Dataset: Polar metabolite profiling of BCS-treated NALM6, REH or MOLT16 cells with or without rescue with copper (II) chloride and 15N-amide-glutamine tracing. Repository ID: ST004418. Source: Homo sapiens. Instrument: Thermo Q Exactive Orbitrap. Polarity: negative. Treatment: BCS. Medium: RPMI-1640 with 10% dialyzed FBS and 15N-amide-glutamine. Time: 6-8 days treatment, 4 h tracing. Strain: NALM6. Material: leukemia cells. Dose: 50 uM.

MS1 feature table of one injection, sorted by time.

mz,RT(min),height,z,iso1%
414.921,3.54,5.1e5,-,-
97.041,3.54,5.0e5,-,-
153.989,3.54,4.3e5,-,-
258.008,3.54,3.2e5,-,-
353.050,3.54,3.2e5,-,-
237.125,3.54,2.9e5,-,-
99.020,3.54,2.6e5,-,-
333.092,3.54,2.5e5,-,-
165.042,3.54,2.4e5,-,-
393.023,3.54,2.2e5,-,-
426.985,3.56,1.6e5,-,-
73.030,3.56,8.8e5,-,-
130.024,3.59,1.6e6,-,-
115.005,3.59,5.2e5,-,-
199.949,3.59,2.2e5,-,-
171.141,3.59,2.0e5,-,-
87.045,3.59,1.9e5,-,-
366.989,3.61,6.4e5,-,-
198.978,3.61,1.2e6,-,-
426.962,3.61,6.5e5,-,-
214.973,3.61,6.0e5,-,-
83.014,3.61,4.1e5,-,-
213.964,3.61,3.0e5,-,-
122.004,3.61,2.3e5,-,-
153.068,3.61,2.1e5,-,-
151.965,3.64,1.5e6,-,-
153.008,3.64,1.2e6,-,-
490.882,3.64,1.2e6,-,-
123.058,3.64,8.5e5,-,-
106.997,3.64,6.5e5,-,-
153.990,3.64,5.9e5,-,-
216.934,3.64,5.5e5,-,-
87.009,3.64,4.9e5,-,-
75.009,3.64,4.3e5,-,-
191.021,3.64,3.0e5,-,-
111.988,3.64,2.8e5,-,-
109.989,3.64,2.7e5,-,-
308.961,3.64,2.6e5,-,-
85.030,3.64,2.5e5,-,-
139.983,3.64,2.5e5,-,-
127.969,3.64,2.5e5,-,-
185.113,3.64,2.4e5,-,-
136.061,3.64,2.2e5,-,-
153.041,3.64,2.1e5,-,-
243.180,3.64,1.8e5,-,-
99.009,3.66,2.8e6,-,-
854.883,3.66,2.5e6,1,31
294.961,3.66,2.2e6,-,-
340.954,3.66,2.0e6,-,-
430.929,3.66,1.2e6,1,17
152.984,3.66,7.8e5,-,-
367.971,3.66,7.1e5,-,-
426.706,3.66,6.4e5,-,-
139.965,3.66,6.2e5,-,-
392.987,3.66,3.8e5,-,-
143.968,3.66,3.6e5,-,-
821.577,3.66,3.5e5,-,-
152.941,3.66,2.6e5,-,-
122.027,3.66,2.3e5,-,-
462.901,3.66,2.2e5,-,-
383.965,3.66,1.6e5,-,-
123.016,3.68,7.6e5,-,-
155.964,3.68,6.1e5,-,-
168.014,3.68,4.0e5,-,-
258.087,3.70,3.5e5,-,-
335.948,3.70,2.6e5,-,-
136.996,3.71,1.2e6,-,-
257.960,3.71,5.0e5,-,-
277.990,3.71,4.7e5,-,-
165.994,3.71,3.7e5,-,-
395.165,3.71,3.5e5,-,-
844.893,3.71,2.7e5,-,-
295.964,3.71,2.6e5,-,-
275.987,3.71,2.1e5,-,-
170.959,3.73,2.8e6,-,-
291.957,3.73,2.4e6,-,-
618.955,3.73,2.3e6,-,-
136.006,3.73,2.3e6,-,-
339.962,3.73,2.1e6,-,-
426.968,3.73,1.7e6,-,-
230.947,3.73,1.5e6,-,-
426.961,3.73,1.4e6,-,-
106.997,3.73,1.2e6,-,-
383.951,3.73,9.5e5,-,-
194.012,3.73,9.2e5,-,-
427.174,3.73,6.3e5,-,-
293.953,3.73,5.6e5,-,-
430.940,3.73,5.0e5,-,-
120.011,3.73,4.5e5,-,-
243.991,3.73,3.6e5,-,-
214.996,3.73,3.5e5,-,-
139.025,3.73,3.2e5,-,-
182.996,3.73,3.1e5,-,-
345.001,3.73,3.0e5,-,-
263.955,3.73,1.8e5,-,-
306.845,3.75,2.4e5,-,-
183.001,3.76,1.2e6,-,-
113.962,3.76,6.9e5,-,-
165.998,3.76,6.0e5,-,-
230.996,3.76,3.3e5,-,-
274.001,3.78,5.6e5,-,-
257.869,3.78,9.9e5,-,-
190.971,3.78,9.6e5,-,-
229.955,3.78,7.5e5,-,-
154.995,3.78,7.0e5,-,-
114.970,3.81,1.6e6,-,-
153.990,3.81,1.3e6,-,-
200.957,3.81,8.6e5,-,-
351.012,3.81,7.6e5,-,-
262.983,3.81,5.6e5,-,-
94.996,3.83,1.9e6,-,-
123.017,3.83,9.9e5,-,-
200.984,3.83,4.3e5,-,-
231.955,3.85,6.9e5,-,-
384.944,3.85,6.2e5,-,-
260.097,3.85,4.7e5,-,-
618.956,3.87,1.1e6,-,-
321.985,3.88,2.4e6,-,-
106.997,3.88,2.4e6,-,-
128.966,3.88,1.6e6,-,-
268.047,3.88,1.3e6,-,-
126.988,3.88,7.3e5,-,-
306.840,3.88,6.7e5,-,-
230.963,3.88,4.9e5,-,-
155.964,3.90,6.7e5,-,-
306.846,3.90,5.4e5,-,-
310.978,3.90,5.0e5,-,-
351.012,3.93,8.0e5,-,-
259.966,3.93,6.7e5,-,-
76.748,3.93,4.0e5,-,-
395.179,3.95,2.0e6,-,-
307.128,3.95,7.9e5,-,-
364.991,3.95,2.1e6,-,-
307.004,3.95,1.6e6,-,-
176.985,3.95,1.1e6,-,-
183.001,3.95,8.9e5,-,-
286.972,3.95,8.7e5,-,-
125.999,3.95,7.8e5,-,-
258.020,3.95,7.6e5,-,-
257.948,3.95,7.5e5,-,-
109.985,3.95,6.0e5,-,-
257.956,3.97,1.4e6,-,-
185.962,3.98,1.3e6,-,-
202.015,3.98,1.2e6,-,-
87.997,3.98,9.6e5,-,-
227.013,3.98,8.0e5,-,-
247.978,3.98,6.6e5,-,-
259.031,3.98,5.1e5,-,-
394.763,3.99,1.7e6,-,-
123.017,4.00,1.7e6,-,-
154.997,4.00,1.2e6,-,-
274.001,4.00,1.1e6,-,-
182.996,4.00,9.6e5,-,-
229.955,4.00,7.1e5,-,-
80.980,4.00,6.6e5,-,-
302.015,4.00,4.6e5,-,-
258.186,4.02,3.4e5,-,-
175.487,4.02,2.0e6,-,-
207.983,4.02,1.2e6,-,-
92.014,4.02,9.2e5,-,-
302.967,4.02,8.4e5,-,-
395.167,4.04,1.7e6,-,-
94.996,4.05,2.7e6,-,-
306.967,4.05,2.2e6,-,-
258.029,4.05,1.7e6,-,-
321.985,4.07,2.3e6,-,-
394.924,4.07,2.1e6,-,-
259.966,4.07,8.2e5,-,-
259.964,4.07,7.5e5,-,-
259.971,4.10,1.9e6,-,-
395.008,4.10,1.9e6,-,-
189.980,4.10,1.6e6,-,-
108.005,4.10,1.5e6,-,-
416.948,4.10,1.3e6,-,-
80.965,4.10,9.6e5,-,-
245.978,4.10,5.6e5,-,-
261.222,4.12,5.9e5,-,-
138.993,4.12,2.4e6,-,-
258.020,4.12,1.6e6,-,-
246.970,4.12,7.6e5,-,-
395.038,4.12,6.8e5,-,-
154.997,4.14,2.3e6,-,-
258.008,4.14,2.0e6,-,-
178.989,4.14,1.1e6,-,-
259.874,4.14,9.0e5,-,-
394.764,4.17,2.5e6,-,-
277.990,4.17,2.2e6,-,-
153.990,4.17,2.1e6,-,-
230.947,4.17,1.8e6,-,-
261.959,4.17,1.7e6,-,-
87.997,4.17,1.6e6,-,-
126.988,4.17,1.2e6,-,-
218.991,4.17,1.1e6,-,-
78.906,4.17,1.1e6,-,-
302.967,4.17,7.4e5,-,-
277.984,4.17,7.1e5,-,-
173.008,4.19,1.9e6,-,-
306.845,4.19,1.1e6,-,-
230.996,4.19,9.8e5,-,-
310.978,4.19,9.3e5,-,-
